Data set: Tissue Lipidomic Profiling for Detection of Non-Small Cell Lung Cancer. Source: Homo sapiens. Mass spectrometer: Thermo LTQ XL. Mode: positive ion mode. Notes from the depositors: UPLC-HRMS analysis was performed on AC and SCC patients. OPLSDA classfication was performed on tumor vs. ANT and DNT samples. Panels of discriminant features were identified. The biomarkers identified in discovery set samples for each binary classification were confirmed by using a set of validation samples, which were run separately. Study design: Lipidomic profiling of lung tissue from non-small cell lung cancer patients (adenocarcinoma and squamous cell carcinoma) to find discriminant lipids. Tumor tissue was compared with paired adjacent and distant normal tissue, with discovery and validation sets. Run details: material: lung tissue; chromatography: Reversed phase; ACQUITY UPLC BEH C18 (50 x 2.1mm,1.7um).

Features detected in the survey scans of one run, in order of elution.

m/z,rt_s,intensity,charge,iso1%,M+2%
122.0813,262,4.9e6,-,-,-
722.5328,262,4.5e6,-,-,-
102.0917,262,4.0e6,-,-,-
547.4714,262,2.9e6,1,35,-
367.3356,262,2.6e6,1,31,-
566.4179,262,2.4e6,1,35,-
874.5432,262,1.2e6,1,60,-
736.5138,262,1.1e6,1,44,-
942.6054,262,8.9e5,1,56,-
719.4842,262,8.7e5,1,51,-
381.3511,262,7.4e5,-,-,-
261.2422,262,6.9e5,-,-,-
744.5604,262,6.6e5,-,-,-
343.2953,262,6.3e5,-,-,-
326.2771,262,5.1e5,-,-,-
809.5868,262,4.7e5,-,-,-
843.5137,263,5.6e6,1,50,-
626.5355,263,7.9e5,-,-,-
828.6083,263,7.5e5,-,-,-
724.5381,263,6.1e5,-,-,-
738.5408,263,5.9e5,-,-,-
664.4568,263,5.1e5,-,-,-
339.2681,263,4.6e5,-,-,-
777.5038,265,4.1e6,-,-,-
864.5734,265,2.5e6,-,-,-
859.4847,265,1.8e6,1,44,-
386.3521,265,9.3e5,-,-,-
732.4805,265,4.7e5,-,-,-
818.5028,266,8.4e5,-,-,-
672.4736,266,6.1e5,-,-,-
802.5341,267,3.0e6,-,-,-
782.4971,267,2.4e6,1,52,-
858.4812,267,1.8e6,-,-,-
698.4984,267,1.3e6,1,56,-
759.4962,267,8.8e5,-,-,-
627.1968,267,7.0e5,-,-,-
104.1154,267,4.9e5,-,-,-
537.3548,268,6.8e6,1,33,9
876.5568,268,6.7e6,1,56,-
530.4410,268,3.5e6,1,37,-
558.4719,268,3.3e6,1,36,-
544.4566,268,3.1e6,1,35,-
859.5319,268,2.1e6,1,56,-
850.5416,268,1.4e6,-,-,-
285.2421,268,1.2e6,-,-,-
738.5825,268,9.6e5,-,-,-
129.1044,268,6.1e5,-,-,-
902.6631,268,6.1e5,-,-,-
297.2422,268,4.8e5,-,-,-
104.0710,268,4.8e5,-,-,-
482.4562,269,1.9e6,1,48,-
269.2109,269,7.5e5,-,-,-
365.3050,269,6.6e5,-,-,-
880.5830,270,3.2e6,1,70,-
464.4462,270,2.8e6,1,30,-
764.5589,270,2.6e6,-,-,-
690.5065,270,2.2e6,1,42,-
888.5749,270,1.9e6,-,-,-
738.5259,270,1.7e6,1,55,-
890.5844,270,7.0e5,-,-,-
657.5308,270,6.1e5,-,-,-
504.4380,270,4.8e5,-,-,-
144.1381,270,4.5e5,-,-,-
538.5189,272,7.0e6,1,33,-
826.5726,272,3.2e6,1,58,-
762.5034,272,3.1e6,1,40,-
713.4970,272,1.6e6,-,-,-
767.5417,272,1.5e6,-,-,-
168.8832,272,1.5e6,-,-,-
785.5109,272,1.3e6,-,-,-
675.0649,272,9.9e5,-,-,-
169.1340,272,7.1e5,-,-,-
851.5447,272,6.8e5,-,-,-
103.1121,273,4.0e6,-,-,-
721.5002,273,2.0e6,-,-,-
847.5475,273,1.1e6,1,86,-
716.4613,273,8.7e5,-,-,-
422.4717,273,8.1e5,-,-,-
700.4874,274,6.8e6,-,-,-
721.5838,274,1.4e6,-,-,-
676.0144,274,7.5e5,-,-,-
1169.7143,275,3.2e6,1,83,-
169.6239,275,7.9e5,-,-,-
389.3046,276,3.7e6,1,34,-
536.5036,276,1.2e6,-,-,-
736.5600,276,1.1e6,-,-,-
722.5045,276,1.0e6,-,-,-
793.5550,276,7.5e5,-,-,-
678.0214,276,5.7e5,-,-,-
103.0950,276,5.5e5,-,-,-
490.4612,277,3.0e6,1,33,-
508.4718,277,2.9e6,1,38,-
834.5920,277,2.3e6,1,55,-
549.4078,277,9.7e5,-,-,-
723.5400,279,7.6e6,1,37,-
686.1809,279,2.8e6,1,56,47
760.5251,279,7.7e5,-,-,-
841.5763,280,5.0e6,-,-,-
620.5003,280,4.6e6,1,47,13
124.9999,280,3.3e6,-,-,-
